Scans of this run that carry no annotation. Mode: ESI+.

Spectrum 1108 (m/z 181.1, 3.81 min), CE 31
strong (>30%): 133.2 134.1
medium (5-30%): 135.1 149.1
weak (<5%): 132.3 138.1 161.1 162.0 163.0 164.1

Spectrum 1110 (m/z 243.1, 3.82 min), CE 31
strong (>30%): 172.1 198.1 200.1
medium (5-30%): 173.1 199.3 201.1 216.0 226.0 243.1
weak (<5%): 227.1

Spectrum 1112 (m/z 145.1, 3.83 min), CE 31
strong (>30%): 85.1 127.0
medium (5-30%): 86.1 103.2
weak (<5%): 98.2 99.2 101.0

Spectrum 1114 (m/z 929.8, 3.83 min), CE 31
strong (>30%): 374.2 473.1 542.3 560.2 790.1 811.8 864.4 868.8 911.7
medium (5-30%): 912.4

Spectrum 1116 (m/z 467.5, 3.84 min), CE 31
strong (>30%): 450.3 458.7
medium (5-30%): 229.6 251.6 273.7 295.4 317.7 414.9
weak (<5%): 221.1 436.7

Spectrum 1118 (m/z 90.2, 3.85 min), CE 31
strong (>30%): 72.0
medium (5-30%): 62.0 73.2
weak (<5%): 59.1 70.0

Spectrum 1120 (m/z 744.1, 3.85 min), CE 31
strong (>30%): 245.1 374.1 473.1 560.2 632.3 684.3 695.4
medium (5-30%): 542.2 561.2 691.8

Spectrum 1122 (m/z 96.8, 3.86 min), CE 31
strong (>30%): 69.1 79.2
medium (5-30%): 55.0 68.0 82.2 97.2
weak (<5%): 56.2 81.3

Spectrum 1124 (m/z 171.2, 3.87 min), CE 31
strong (>30%): 89.1
medium (5-30%): 72.1 125.1 153.1
weak (<5%): 90.2 124.1 135.1 139.1 152.1 154.1

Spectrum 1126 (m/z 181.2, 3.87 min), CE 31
strong (>30%): 133.1 134.1
medium (5-30%): 135.1 149.1
weak (<5%): 132.2 136.2 161.1 162.1 163.1 164.1

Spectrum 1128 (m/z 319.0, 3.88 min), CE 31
strong (>30%): 272.2 277.1 300.2 301.1
medium (5-30%): 141.2 167.2 260.1 273.2 276.5 302.2

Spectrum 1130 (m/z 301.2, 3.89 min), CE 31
strong (>30%): 133.2 134.1
medium (5-30%): 271.2
weak (<5%): 132.2 135.1 270.2

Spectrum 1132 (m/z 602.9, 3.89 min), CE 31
strong (>30%): 301.1 302.1 303.2
medium (5-30%): 434.3 557.3 560.3 573.2 583.4 584.5 585.3

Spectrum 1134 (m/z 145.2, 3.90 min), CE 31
strong (>30%): 85.1 127.1
medium (5-30%): 86.1 103.1
weak (<5%): 99.1

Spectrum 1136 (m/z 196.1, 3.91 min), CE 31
strong (>30%): 150.1
medium (5-30%): 163.2 164.0
weak (<5%): 149.2 151.1

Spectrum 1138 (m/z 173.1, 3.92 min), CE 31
strong (>30%): 141.0 154.2
medium (5-30%): 109.1 155.1
weak (<5%): 81.1 89.2 90.1 137.2 145.1 158.8

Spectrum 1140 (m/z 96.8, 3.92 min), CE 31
strong (>30%): 69.2
medium (5-30%): 55.2 79.3 97.1
weak (<5%): 78.3

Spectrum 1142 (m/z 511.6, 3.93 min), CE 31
strong (>30%): 494.2
medium (5-30%): 221.1 229.6 251.5 273.6 295.6 458.8 480.6 494.9 502.7

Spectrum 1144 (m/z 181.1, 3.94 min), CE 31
strong (>30%): 133.1 134.1
medium (5-30%): 135.1 149.0
weak (<5%): 132.3 136.2 138.2 160.9 162.0 163.1

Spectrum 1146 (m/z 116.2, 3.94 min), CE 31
strong (>30%): 70.1
medium (5-30%): 84.1
weak (<5%): 71.2 88.2 98.1 116.2

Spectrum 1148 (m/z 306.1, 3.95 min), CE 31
strong (>30%): 288.1
medium (5-30%): 201.1 228.2 260.1 289.1
weak (<5%): 146.1 242.1 261.2 270.1 273.8

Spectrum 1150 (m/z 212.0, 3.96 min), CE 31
strong (>30%): 149.1 193.2 194.1 195.1
medium (5-30%): 166.1 167.1 169.2 179.1 180.1 183.2

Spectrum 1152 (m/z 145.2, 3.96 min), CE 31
strong (>30%): 85.1 127.1
medium (5-30%): 86.1 103.1
weak (<5%): 99.1 100.8

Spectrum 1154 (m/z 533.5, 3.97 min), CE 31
strong (>30%): 516.3
medium (5-30%): 221.1 229.6 251.5 273.6 295.7 317.6 480.9 502.9 524.7

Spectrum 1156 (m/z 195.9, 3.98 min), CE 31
strong (>30%): 163.3 164.0
medium (5-30%): 137.0 150.1 154.1 177.1 178.0
weak (<5%): 134.1 151.0 179.2

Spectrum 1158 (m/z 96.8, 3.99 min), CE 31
strong (>30%): 55.1 69.2 79.3
medium (5-30%): 68.2
weak (<5%): 66.9

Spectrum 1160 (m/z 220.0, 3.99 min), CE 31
strong (>30%): 202.2 203.1
medium (5-30%): 126.1 192.1 201.2
weak (<5%): 127.2 175.1 177.2 187.1 191.1

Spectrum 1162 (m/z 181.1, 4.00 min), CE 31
strong (>30%): 133.1 134.1
medium (5-30%): 135.1 149.0 163.1
weak (<5%): 136.2 138.2 161.1 162.1

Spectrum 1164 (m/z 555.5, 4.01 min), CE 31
strong (>30%): 538.3
medium (5-30%): 221.1 229.5 251.5 273.6 295.7 317.5 502.7 524.9 537.7

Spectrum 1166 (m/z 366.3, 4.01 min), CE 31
strong (>30%): 320.3
medium (5-30%): 264.2 293.3 321.3 322.3
weak (<5%): 229.2 246.2 265.3 292.3 305.3

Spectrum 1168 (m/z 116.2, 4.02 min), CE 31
strong (>30%): 70.1
medium (5-30%): 84.1
weak (<5%): 71.1 98.1 116.1

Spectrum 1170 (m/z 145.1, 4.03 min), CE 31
strong (>30%): 85.1 127.0
medium (5-30%): 86.1
weak (<5%): 99.1 103.1

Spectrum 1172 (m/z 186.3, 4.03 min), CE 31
strong (>30%): 88.2 110.1 167.1 168.1 169.1
medium (5-30%): 111.1 123.2 140.1 154.0 157.1

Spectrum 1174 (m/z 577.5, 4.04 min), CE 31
strong (>30%): 273.5 560.1 560.8
medium (5-30%): 221.1 229.7 251.7 295.4 317.7 524.8 546.8

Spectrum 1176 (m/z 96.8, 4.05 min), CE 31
strong (>30%): 55.1 69.1 79.2
medium (5-30%): 56.2 97.2
weak (<5%): 66.9

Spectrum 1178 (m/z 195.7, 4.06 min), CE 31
strong (>30%): 163.0 164.0 178.0
medium (5-30%): 134.1 135.1 137.2 151.0 154.1 167.1 177.1

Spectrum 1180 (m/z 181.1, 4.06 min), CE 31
strong (>30%): 133.2 134.1
medium (5-30%): 135.1 149.0 163.1
weak (<5%): 132.1 138.1 161.0 162.0 164.2

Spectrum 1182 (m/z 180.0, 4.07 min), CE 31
strong (>30%): 133.1 134.1
medium (5-30%): 132.1 135.2 161.1 162.1 163.1
weak (<5%): 138.2 151.2 152.1

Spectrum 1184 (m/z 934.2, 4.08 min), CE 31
strong (>30%): 914.3 915.2 917.7 918.6
medium (5-30%): 830.3 888.9 890.2 903.4 911.6 922.7

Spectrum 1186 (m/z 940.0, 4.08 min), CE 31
strong (>30%): 918.3
medium (5-30%): 720.4 848.3 900.7 916.3 917.0 920.7 921.9 924.4 925.5

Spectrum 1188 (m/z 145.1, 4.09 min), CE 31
strong (>30%): 85.2 127.0
weak (<5%): 86.1 99.1 103.1

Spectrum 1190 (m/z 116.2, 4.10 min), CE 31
strong (>30%): 70.1
medium (5-30%): 84.0
weak (<5%): 71.1 85.1 88.1 97.1 98.1 116.1

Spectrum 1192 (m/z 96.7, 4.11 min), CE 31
strong (>30%): 55.1 69.1
medium (5-30%): 79.1 96.5
weak (<5%): 82.1

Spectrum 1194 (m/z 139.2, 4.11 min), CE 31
strong (>30%): 69.1
medium (5-30%): 83.1 95.1 121.2
weak (<5%): 70.1 93.2 97.1 107.1 122.1 139.1

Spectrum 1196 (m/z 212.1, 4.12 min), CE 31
strong (>30%): 195.1
medium (5-30%): 193.1 194.2
weak (<5%): 119.1 149.2 151.2 160.1 165.1 166.1 179.1

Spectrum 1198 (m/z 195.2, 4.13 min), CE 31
strong (>30%): 134.1
medium (5-30%): 133.2 135.1

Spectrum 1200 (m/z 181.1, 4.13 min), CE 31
strong (>30%): 133.2 134.1
medium (5-30%): 135.1 149.1 163.0
weak (<5%): 132.3 136.2 138.2 161.0 162.0

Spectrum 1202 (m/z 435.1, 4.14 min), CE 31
strong (>30%): 423.7
weak (<5%): 418.0

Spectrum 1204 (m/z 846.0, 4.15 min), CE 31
strong (>30%): 764.0 780.3 826.5 828.2 829.1 829.9 831.5
medium (5-30%): 794.4 800.7 830.8

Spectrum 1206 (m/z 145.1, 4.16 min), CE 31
strong (>30%): 85.1 127.1
medium (5-30%): 86.1
weak (<5%): 99.1 101.1 103.1

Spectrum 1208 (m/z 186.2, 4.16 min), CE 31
strong (>30%): 110.1 167.1 168.2 169.1
medium (5-30%): 126.1 139.1 140.2 154.0 155.1 157.2

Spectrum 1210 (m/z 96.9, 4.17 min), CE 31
strong (>30%): 69.1 79.1
medium (5-30%): 55.2 65.1 97.3

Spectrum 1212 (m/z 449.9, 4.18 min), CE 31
strong (>30%): 438.3
weak (<5%): 229.7 251.7 291.1 320.6 432.3 433.2 439.7

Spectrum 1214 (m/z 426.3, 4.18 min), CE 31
strong (>30%): 380.3
medium (5-30%): 324.3 381.3 382.3
weak (<5%): 306.2 309.3 352.3 353.3 365.3 383.5

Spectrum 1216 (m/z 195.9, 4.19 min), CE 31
strong (>30%): 163.9
medium (5-30%): 134.1 135.2 137.2 154.2 177.1 178.1
weak (<5%): 151.1 167.1 179.1

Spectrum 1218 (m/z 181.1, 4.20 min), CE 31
strong (>30%): 133.2 134.1
medium (5-30%): 135.1 149.0
weak (<5%): 132.2 136.2 138.2 161.1 162.0 163.1

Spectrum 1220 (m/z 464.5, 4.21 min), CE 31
strong (>30%): 453.0
weak (<5%): 243.3 251.7 273.5 291.1 305.9 320.5 335.3 364.5 454.0

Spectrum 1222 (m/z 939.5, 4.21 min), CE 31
strong (>30%): 429.2 792.8 833.5 871.4 872.1 895.2 920.3 921.3 922.4 926.0

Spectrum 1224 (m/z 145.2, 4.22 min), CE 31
strong (>30%): 85.1 127.0
medium (5-30%): 86.1
weak (<5%): 99.1 101.0 103.2

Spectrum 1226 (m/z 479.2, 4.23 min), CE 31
strong (>30%): 467.7
weak (<5%): 221.1 229.7 251.7 273.6 305.9 320.5 335.1 349.9 461.6

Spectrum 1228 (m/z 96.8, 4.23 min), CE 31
strong (>30%): 55.2 69.1 79.1
medium (5-30%): 68.2

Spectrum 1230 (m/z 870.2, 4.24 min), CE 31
strong (>30%): 766.8 767.5 842.3
medium (5-30%): 740.2 762.6 791.5 824.9 856.7 857.4 859.8

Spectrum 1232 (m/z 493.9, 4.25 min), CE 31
strong (>30%): 482.4
weak (<5%): 221.1 251.6 273.4 305.9 314.7 320.6 335.1 349.8 364.6

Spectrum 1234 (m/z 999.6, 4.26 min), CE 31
strong (>30%): 932.5 955.6
medium (5-30%): 876.0 917.9 934.5 949.6
weak (<5%): 803.4 870.5 923.6 936.4

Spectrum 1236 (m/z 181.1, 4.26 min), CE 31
strong (>30%): 133.2 134.2
medium (5-30%): 132.3 135.1 149.0
weak (<5%): 136.2 138.2 161.1 162.1 163.1

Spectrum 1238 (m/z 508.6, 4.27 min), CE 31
strong (>30%): 497.0
weak (<5%): 221.0 229.7 251.7 273.6 305.8 320.6 335.2 364.4 488.0

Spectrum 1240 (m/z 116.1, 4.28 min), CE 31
strong (>30%): 70.1
medium (5-30%): 84.0
weak (<5%): 98.2 116.2

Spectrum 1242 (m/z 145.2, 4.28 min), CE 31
strong (>30%): 85.1 127.1
medium (5-30%): 86.2 103.1
weak (<5%): 99.1 101.1

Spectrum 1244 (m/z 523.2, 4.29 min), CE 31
strong (>30%): 511.7
weak (<5%): 221.1 251.7 291.2 305.7 320.6 335.1 349.9 364.4 502.6

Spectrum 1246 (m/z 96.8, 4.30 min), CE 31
strong (>30%): 55.2 69.2 79.1
medium (5-30%): 67.1 97.2
weak (<5%): 53.0

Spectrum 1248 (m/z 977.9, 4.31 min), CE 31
strong (>30%): 883.2 885.3 894.7 929.6 932.8 933.5 950.1 959.2 960.2 962.0

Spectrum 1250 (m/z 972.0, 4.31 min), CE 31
strong (>30%): 840.7 902.7 927.5 928.4 930.3 951.0 952.6 953.6 956.1 959.7

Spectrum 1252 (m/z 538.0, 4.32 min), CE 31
strong (>30%): 526.3
medium (5-30%): 305.8
weak (<5%): 221.1 251.8 273.7 291.4 320.5 335.1 349.8 502.7

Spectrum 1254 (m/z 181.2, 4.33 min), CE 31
strong (>30%): 133.1 134.2 135.1 163.1
medium (5-30%): 95.1 107.1 132.3 139.1 145.1 149.0

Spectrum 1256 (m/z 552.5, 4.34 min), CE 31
strong (>30%): 541.0
medium (5-30%): 251.6 273.7 295.5 305.8 320.6 335.2 349.7 517.4 532.1

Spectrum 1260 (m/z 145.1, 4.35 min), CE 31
strong (>30%): 85.1 127.1
medium (5-30%): 86.1
weak (<5%): 99.1 101.0 103.2

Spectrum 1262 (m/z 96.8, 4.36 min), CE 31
strong (>30%): 55.1 69.1 79.1
medium (5-30%): 56.2 57.2 67.3 68.0

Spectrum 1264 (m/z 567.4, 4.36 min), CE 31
strong (>30%): 555.7
medium (5-30%): 221.2 251.6 273.5 291.3 305.9 320.5 335.2 364.4 526.2

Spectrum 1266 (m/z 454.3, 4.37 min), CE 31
strong (>30%): 363.3 364.3 408.3 410.3
medium (5-30%): 319.3 320.4 352.2 365.3 409.3 411.3

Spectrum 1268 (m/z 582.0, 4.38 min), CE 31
strong (>30%): 570.4
medium (5-30%): 221.0 229.6 273.7 305.8 320.6 335.2 349.7 546.7 561.4

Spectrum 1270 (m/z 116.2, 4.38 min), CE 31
strong (>30%): 70.1
medium (5-30%): 84.0
weak (<5%): 57.1 85.0 97.0 116.1

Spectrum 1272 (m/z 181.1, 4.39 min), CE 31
strong (>30%): 133.2 134.1
medium (5-30%): 135.1 149.0 163.1
weak (<5%): 132.2 138.1 161.0 162.0 164.1

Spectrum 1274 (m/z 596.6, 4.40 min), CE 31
strong (>30%): 585.1
medium (5-30%): 221.2 251.6 273.7 291.2 295.6 305.9 320.5 349.8 576.1

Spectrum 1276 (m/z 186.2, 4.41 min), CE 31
strong (>30%): 110.1 167.1 168.2 169.1
medium (5-30%): 111.1 126.1 139.2 140.2 153.1 157.1

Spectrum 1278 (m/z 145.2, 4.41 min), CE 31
strong (>30%): 85.1 127.1
medium (5-30%): 86.2 103.1
weak (<5%): 99.1 101.1

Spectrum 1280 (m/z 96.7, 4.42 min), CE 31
strong (>30%): 55.1 69.3
medium (5-30%): 67.2 68.6 79.3 80.2 97.1

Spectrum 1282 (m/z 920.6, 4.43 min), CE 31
strong (>30%): 523.5 650.5 801.2 804.1 876.1 898.2 901.0 902.4 904.4 909.2

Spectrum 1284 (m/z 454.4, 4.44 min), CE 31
strong (>30%): 363.3 364.3 408.3 410.3
medium (5-30%): 319.3 352.2 365.3 392.4 409.3 411.4

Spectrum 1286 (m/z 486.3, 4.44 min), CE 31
strong (>30%): 392.3 424.3 454.3 476.4
medium (5-30%): 319.3 472.3
weak (<5%): 166.1 300.3 315.0 329.2

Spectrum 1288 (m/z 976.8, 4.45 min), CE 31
strong (>30%): 490.3 905.4 914.4 926.9 932.2 933.0 934.9 944.5 946.8 962.6

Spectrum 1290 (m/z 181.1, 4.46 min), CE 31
strong (>30%): 133.1 134.1
medium (5-30%): 135.1 148.9 163.1
weak (<5%): 132.1 138.1 161.0 162.0 164.1

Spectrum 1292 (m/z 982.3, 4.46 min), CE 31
strong (>30%): 898.7 926.7 937.1 947.5 958.6 961.3 963.4 965.4 967.2 969.0

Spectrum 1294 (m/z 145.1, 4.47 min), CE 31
strong (>30%): 85.1 127.0
medium (5-30%): 86.1 103.1
weak (<5%): 99.2 101.1 117.1

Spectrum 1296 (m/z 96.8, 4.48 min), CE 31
strong (>30%): 55.1 69.1
medium (5-30%): 96.9
weak (<5%): 66.8 68.1

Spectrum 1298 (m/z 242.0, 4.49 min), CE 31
strong (>30%): 225.1
weak (<5%): 209.1 223.1

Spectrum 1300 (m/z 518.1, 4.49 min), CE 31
strong (>30%): 221.1 295.6 300.3 314.9 328.8 344.1 350.6 361.7 372.6 505.1

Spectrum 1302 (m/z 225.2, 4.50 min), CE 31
strong (>30%): 133.1 161.1 207.1
medium (5-30%): 119.1 134.2 162.1 165.2 174.1 189.1 208.2

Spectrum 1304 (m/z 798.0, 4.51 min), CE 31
strong (>30%): 748.2 754.2
medium (5-30%): 507.3 542.4 563.9 572.9 624.3 707.2 710.6 716.6

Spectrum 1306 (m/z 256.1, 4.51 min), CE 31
strong (>30%): 237.1 238.2
medium (5-30%): 209.1 210.1 211.0 223.0 224.0 227.1 228.2 239.1

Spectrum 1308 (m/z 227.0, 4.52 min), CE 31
strong (>30%): 133.2 134.1 161.2 162.2 208.2 209.1
medium (5-30%): 166.1 174.1 175.1 190.1

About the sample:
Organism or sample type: Rattus norvegicus
Acquired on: Thermo Q Exactive Orbitrap
Material: brain tissue
Method: positive mode, reversed phase C18-PFP
This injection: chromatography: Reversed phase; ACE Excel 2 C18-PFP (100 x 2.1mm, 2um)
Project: Cocaine administration and withdrawal
